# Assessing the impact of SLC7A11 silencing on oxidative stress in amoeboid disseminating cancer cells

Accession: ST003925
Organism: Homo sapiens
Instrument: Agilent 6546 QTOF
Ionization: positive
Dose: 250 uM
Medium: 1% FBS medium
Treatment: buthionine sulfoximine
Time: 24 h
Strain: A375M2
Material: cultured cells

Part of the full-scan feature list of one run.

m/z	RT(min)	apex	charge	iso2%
218.938	8.01	3.4e4	-	-
418.240	8.01	2.1e4	-	-
271.211	8.01	1.8e4	1	-
552.139	8.01	8.6e3	-	-
252.133	8.01	8.3e3	-	-
138.022	8.01	7.6e3	-	-
376.891	8.03	2.0e4	-	-
196.916	8.03	9.8e3	-	-
278.905	8.05	1.1e4	-	-
313.137	8.05	1.0e4	-	-
117.930	8.05	8.8e3	-	-
120.044	8.05	8.4e3	-	-
102.091	8.05	7.9e3	-	-
146.972	8.05	7.5e3	-	-
202.106	8.05	7.0e3	-	-
122.070	8.05	6.6e3	-	-
118.927	8.05	6.6e3	-	-
230.889	8.05	6.3e3	-	-
456.824	8.05	6.0e3	-	-
218.054	8.06	1.4e4	-	-
374.903	8.06	1.2e4	1	-
140.949	8.06	1.1e4	-	-
109.942	8.06	7.7e3	-	-
282.891	8.06	6.6e3	-	-
590.801	8.06	6.2e3	-	-
604.789	8.08	7.1e3	-	-
252.169	8.08	7.0e3	-	-
273.143	8.10	3.9e4	-	-
186.075	8.10	2.7e4	-	-
610.389	8.10	2.5e4	1	-
428.827	8.10	2.0e4	-	-
227.138	8.10	2.0e4	-	-
579.415	8.11	4.4e4	-	-
167.080	8.11	3.8e4	1	-
455.027	8.11	3.6e4	1	-
169.133	8.11	3.4e4	-	-
196.124	8.11	3.1e4	-	-
453.316	8.11	2.5e4	-	-
503.208	8.11	2.4e4	1	-
112.111	8.11	2.3e4	-	-
153.101	8.11	1.7e4	-	-
477.007	8.11	1.6e4	-	-
441.038	8.11	1.5e4	-	-
279.064	8.11	1.4e4	-	-
325.069	8.11	1.1e4	-	-
630.989	8.11	1.1e4	-	-
309.091	8.11	1.0e4	-	-
275.688	8.11	1.0e4	2	-
116.070	8.11	1.0e4	-	-
600.344	8.11	9.4e3	-	-
266.111	8.11	8.9e3	-	-
652.969	8.11	8.0e3	-	-
492.975	8.11	7.5e3	-	-
498.990	8.11	7.1e3	-	-
439.049	8.11	6.6e3	-	-
140.070	8.11	6.4e3	-	-
347.051	8.11	6.2e3	-	-
668.935	8.11	6.1e3	-	-
218.648	8.11	6.1e3	-	-
122.059	8.11	5.9e3	-	-
289.685	8.13	2.7e4	2	-
304.094	8.13	1.9e4	-	-
187.143	8.13	1.3e4	-	-
201.068	8.13	9.9e3	-	-
326.076	8.13	9.0e3	-	-
245.184	8.13	7.3e3	-	-
321.227	8.15	1.2e4	-	-
383.190	8.15	9.5e3	-	-
336.151	8.16	1.1e4	-	-
229.153	8.16	9.0e3	-	-
521.305	8.16	8.4e3	-	-
360.125	8.16	7.7e3	-	-
552.139	8.16	7.2e3	-	-
453.280	8.16	7.2e3	-	-
275.158	8.16	6.8e3	-	-
250.037	8.18	9.4e3	-	-
465.162	8.18	8.2e3	-	-
610.805	8.18	5.9e3	-	-
369.110	8.20	3.1e4	1	-
210.049	8.20	3.0e4	1	-
401.976	8.20	2.4e4	1	-
204.032	8.20	2.4e4	1	-
204.040	8.20	2.0e4	-	-
235.073	8.20	1.6e4	-	-
331.163	8.20	1.5e4	-	-
366.007	8.20	1.5e4	-	-
101.038	8.20	1.3e4	-	-
364.017	8.20	1.3e4	1	-
148.075	8.20	1.2e4	-	-
234.059	8.20	1.2e4	-	-
417.943	8.20	1.1e4	-	-
117.056	8.20	1.1e4	-	-
577.939	8.20	1.1e4	1	-
451.214	8.20	1.0e4	1	-
190.016	8.20	9.5e3	-	-
545.073	8.20	9.4e3	-	-
555.958	8.20	9.2e3	-	-
106.064	8.20	9.2e3	-	-
531.085	8.20	9.1e3	-	-
353.133	8.20	8.5e3	-	-
353.145	8.20	8.4e3	-	-
599.922	8.20	7.7e3	-	-
471.202	8.20	7.2e3	-	-
391.092	8.20	7.2e3	-	-
387.988	8.20	7.1e3	-	-
386.000	8.20	7.0e3	-	-
593.905	8.20	6.8e3	-	-
518.211	8.20	6.7e3	-	-
240.133	8.20	6.1e3	-	-
449.221	8.20	5.9e3	-	-
242.915	8.21	1.3e4	-	-
104.049	8.21	1.3e4	-	-
165.030	8.21	1.1e4	-	-
423.958	8.21	8.1e3	-	-
227.138	8.23	3.6e4	-	-
411.222	8.23	2.1e4	1	-
168.064	8.23	9.2e3	-	-
596.373	8.23	9.2e3	1	-
410.274	8.23	6.9e3	-	-
154.085	8.23	5.8e3	-	-
174.148	8.25	1.0e4	-	-
277.124	8.25	8.0e3	-	-
231.082	8.26	2.1e4	-	-
371.201	8.26	8.1e3	-	-
129.138	8.28	2.8e4	-	-
258.073	8.28	2.4e4	-	-
328.268	8.28	2.3e4	1	-
112.111	8.28	1.7e4	-	-
182.104	8.28	1.6e4	2	-
346.220	8.28	1.2e4	-	-
515.237	8.28	1.2e4	1	55
261.089	8.28	1.0e4	-	-
204.633	8.28	7.5e3	-	-
475.298	8.28	7.4e3	-	-
483.189	8.30	4.4e4	-	-
124.075	8.30	3.4e4	-	-
456.008	8.30	3.0e4	1	-
128.001	8.30	2.7e4	-	-
609.989	8.30	2.2e4	1	-
653.136	8.30	2.2e4	-	-
420.038	8.30	1.9e4	1	-
418.050	8.30	1.7e4	1	-
471.973	8.30	1.6e4	-	-
631.969	8.30	1.5e4	-	-
675.116	8.30	1.4e4	-	-
440.041	8.30	1.3e4	-	-
103.075	8.30	1.2e4	-	-
196.118	8.30	1.1e4	-	-
116.033	8.30	1.1e4	-	-
499.155	8.30	1.0e4	-	-
477.989	8.30	9.8e3	-	-
442.020	8.30	9.1e3	-	-
142.085	8.30	8.8e3	-	-
462.023	8.30	8.6e3	-	-
653.952	8.30	8.4e3	-	-
153.051	8.30	7.9e3	-	-
418.061	8.30	7.9e3	-	-
113.059	8.30	7.7e3	-	-
505.171	8.30	7.3e3	-	-
629.278	8.30	7.3e3	-	-
851.069	8.30	7.0e3	-	-
150.022	8.30	6.7e3	-	-
160.096	8.30	6.6e3	-	-
691.083	8.30	6.3e3	-	-
633.947	8.30	5.9e3	-	-
224.088	8.31	1.6e4	-	-
343.985	8.31	1.3e4	-	-
341.910	8.31	8.1e3	-	-
353.216	8.31	7.1e3	-	-
200.058	8.31	7.0e3	-	-
647.936	8.31	7.0e3	-	-
326.051	8.31	6.9e3	-	-
112.036	8.31	6.7e3	-	-
596.002	8.31	6.0e3	-	-
211.143	8.33	3.2e4	1	-
510.173	8.33	1.5e4	1	-
136.075	8.33	9.7e3	-	-
275.158	8.33	6.2e3	-	-
229.153	8.33	6.0e3	-	-
180.929	8.35	1.6e4	-	-
360.138	8.35	1.1e4	-	-
125.035	8.35	1.1e4	-	-
385.243	8.35	9.2e3	-	-
354.273	8.35	8.3e3	-	-
495.326	8.35	6.9e3	-	-
126.127	8.35	6.6e3	-	-
267.093	8.35	6.4e3	-	-
102.925	8.36	2.7e4	-	-
214.927	8.36	1.5e4	-	-
302.890	8.36	1.5e4	-	-
301.124	8.36	6.8e3	-	-
276.130	8.36	6.2e3	-	-
116.941	8.38	2.4e4	-	-
298.869	8.38	1.5e4	-	-
414.838	8.38	1.3e4	-	-
130.064	8.38	1.3e4	-	-
117.930	8.38	1.1e4	-	-
230.081	8.38	7.6e3	-	-
207.923	8.38	6.0e3	-	-
176.979	8.38	6.0e3	-	-
243.181	8.40	1.8e4	-	-
521.332	8.40	1.2e4	-	-
449.222	8.40	9.2e3	-	-
424.304	8.40	7.2e3	-	-
102.091	8.41	4.3e4	1	-
383.190	8.41	3.0e4	1	-
123.116	8.41	1.6e4	-	-
378.171	8.41	1.4e4	-	-
471.203	8.41	7.7e3	-	-
376.146	8.41	6.7e3	-	-
306.100	8.41	5.9e3	-	-
471.084	8.43	3.3e4	-	-
267.078	8.43	1.6e4	-	-
359.108	8.43	1.5e4	-	-
354.164	8.43	1.2e4	1	-
306.091	8.43	1.2e4	1	-
416.110	8.43	1.0e4	-	-
330.110	8.43	9.9e3	-	-
648.049	8.43	9.4e3	-	-
113.005	8.43	8.8e3	-	-
684.993	8.43	8.5e3	-	-
199.070	8.43	6.8e3	-	-
691.009	8.43	6.1e3	-	-
493.065	8.43	6.1e3	-	-
266.185	8.45	3.8e4	1	-
183.112	8.45	2.7e4	-	-
268.200	8.45	2.5e4	-	-
155.080	8.45	2.2e4	-	-
297.227	8.45	1.5e4	-	-
112.111	8.45	1.0e4	-	-
422.274	8.45	8.2e3	-	-
323.243	8.45	6.2e3	-	-
228.169	8.45	6.0e3	-	-
100.075	8.46	3.1e4	1	-
360.199	8.46	1.5e4	-	-
151.062	8.46	8.7e3	-	-
247.107	8.46	6.7e3	-	-
327.153	8.48	4.4e4	1	-
247.073	8.48	3.3e4	-	-
184.005	8.48	2.3e4	-	-
132.010	8.48	1.2e4	-	-
291.036	8.48	1.1e4	-	-
460.983	8.48	1.1e4	-	-
134.059	8.48	9.6e3	-	-
768.532	8.48	8.5e3	1	-
138.000	8.48	6.1e3	-	-
384.770	8.50	3.3e4	2	-
174.021	8.50	1.5e4	-	-
248.065	8.50	6.4e3	-	-
291.131	8.50	5.9e3	-	-
441.330	8.51	2.8e4	1	-
595.188	8.51	1.7e4	1	-
136.111	8.51	1.1e4	-	-
396.099	8.51	6.3e3	-	-
335.243	8.51	6.2e3	-	-
339.201	8.53	3.0e4	-	-
510.173	8.53	2.1e4	-	-
374.117	8.53	1.9e4	1	61
294.104	8.53	1.1e4	-	-
325.222	8.53	1.1e4	-	-
213.535	8.53	9.5e3	-	-
415.125	8.53	8.5e3	-	-
263.099	8.53	8.3e3	-	-
531.167	8.53	8.3e3	-	-
635.384	8.53	7.7e3	-	-
281.123	8.53	7.5e3	-	-
471.085	8.55	3.3e4	1	-
212.036	8.55	3.0e4	1	-
477.100	8.55	2.3e4	-	-
370.104	8.55	2.0e4	1	-
113.005	8.55	1.6e4	-	-
653.062	8.55	1.6e4	1	-
669.026	8.55	1.5e4	-	-
128.070	8.55	1.5e4	-	-
865.265	8.55	1.4e4	1	-
416.110	8.55	1.2e4	1	-
631.073	8.55	1.2e4	-	-
633.058	8.55	1.1e4	-	-
823.009	8.55	1.1e4	1	-
330.110	8.55	1.1e4	-	-
887.244	8.55	9.2e3	-	-
844.989	8.55	8.9e3	-	-
213.086	8.55	7.9e3	-	-
499.081	8.55	7.5e3	-	-
369.210	8.55	6.9e3	-	-
286.085	8.55	6.9e3	-	-
675.042	8.55	6.7e3	-	-
807.041	8.55	6.5e3	-	-
903.212	8.55	6.3e3	-	-
312.100	8.55	5.9e3	-	-
144.065	8.56	1.8e4	-	-
353.217	8.56	1.1e4	-	-
362.758	8.56	9.2e3	2	-
158.080	8.56	8.9e3	-	-
224.094	8.58	4.3e4	1	-
246.076	8.58	6.9e3	-	-
396.258	8.60	4.1e4	1	-
200.928	8.60	1.6e4	-	-
495.199	8.60	1.0e4	-	-
346.220	8.61	3.8e4	1	-
174.075	8.61	2.2e4	-	-
198.939	8.61	2.0e4	1	-
239.148	8.61	9.7e3	-	-
585.371	8.63	3.5e4	1	-
236.899	8.63	3.4e4	-	-
397.304	8.63	9.2e3	-	-
228.923	8.63	8.0e3	-	-
450.809	8.63	7.9e3	-	-
321.150	8.65	1.5e4	1	-
173.080	8.65	1.4e4	-	-
126.936	8.65	9.6e3	-	-
218.888	8.65	8.4e3	-	-
304.885	8.65	8.3e3	-	-
244.062	8.65	7.4e3	-	-
768.534	8.65	6.0e3	1	-
246.933	8.66	3.0e4	-	-
102.091	8.66	1.2e4	-	-
119.035	8.66	1.2e4	-	-
100.111	8.66	8.3e3	-	-
291.132	8.66	6.1e3	-	-
109.063	8.66	6.1e3	-	-
158.968	8.68	7.2e3	-	-
118.946	8.68	6.4e3	-	-
209.127	8.70	3.1e4	1	-
188.090	8.70	1.6e4	-	-
215.137	8.70	1.6e4	-	-
453.280	8.70	1.2e4	1	-
142.085	8.70	9.7e3	-	-
169.133	8.70	7.9e3	-	-
156.101	8.70	7.7e3	-	-
197.088	8.70	7.1e3	-	-
102.942	8.70	6.0e3	-	-
397.207	8.71	2.5e4	1	-
379.196	8.71	1.4e4	-	-
477.315	8.71	1.0e4	-	-
136.930	8.71	8.2e3	-	-
464.126	8.73	3.0e4	1	-
442.144	8.73	2.9e4	1	-
176.056	8.73	1.3e4	-	-
709.933	8.73	9.7e3	-	-
710.074	8.73	8.4e3	-	-
710.216	8.73	8.0e3	-	-
148.050	8.73	7.3e3	-	-
120.043	8.73	6.2e3	-	-
578.363	8.75	4.1e4	1	-
362.757	8.75	2.4e4	2	-
302.195	8.75	1.5e4	-	-
306.189	8.75	1.2e4	-	-
402.149	8.75	9.4e3	-	-
827.918	8.75	8.7e3	3	-
335.242	8.76	2.0e4	1	-
181.096	8.76	1.9e4	-	-
345.150	8.76	1.4e4	1	-
422.198	8.76	9.8e3	-	-
110.008	8.76	7.7e3	-	-
827.752	8.76	6.0e3	3	-
130.049	8.78	1.7e4	-	-
438.269	8.78	1.3e4	-	-
745.663	8.78	6.1e3	-	-
293.043	8.80	2.4e4	1	-
299.060	8.80	2.2e4	1	-
144.101	8.80	1.8e4	-	-
239.966	8.80	1.0e4	-	-
644.968	8.80	6.5e3	-	-
378.284	8.80	6.1e3	-	-
286.174	8.81	4.2e4	1	-
469.006	8.81	2.2e4	-	-
262.092	8.81	1.0e4	-	-
506.953	8.81	6.3e3	-	-
156.064	8.83	1.5e4	-	-
261.089	8.83	8.9e3	-	-
495.325	8.83	8.1e3	-	-
531.166	8.83	7.6e3	-	-
848.757	8.83	7.4e3	3	-
1018.311	8.83	6.7e3	-	-
410.817	8.83	5.9e3	-	-
526.358	8.85	1.5e4	2	-
705.792	8.85	1.2e4	1	-
244.062	8.85	1.1e4	-	-
617.821	8.85	1.0e4	-	-
727.792	8.85	8.4e3	-	-
727.941	8.85	8.3e3	-	-
455.017	8.85	7.5e3	-	-
987.709	8.85	7.3e3	-	-
1023.502	8.85	6.2e3	-	-
859.411	8.85	6.0e3	-	-
728.222	8.85	5.9e3	-	-
823.591	8.86	4.0e4	-	-
152.070	8.86	3.6e4	-	-
823.424	8.86	3.5e4	3	-
706.080	8.86	3.3e4	-	-
705.937	8.86	2.9e4	-	-
823.925	8.86	2.8e4	-	-
706.366	8.86	2.8e4	-	-
361.135	8.86	2.4e4	1	-
988.307	8.86	1.9e4	-	-
237.083	8.86	1.9e4	-	-
706.509	8.86	1.9e4	-	-
988.107	8.86	1.7e4	1	-
988.509	8.86	1.5e4	-	-
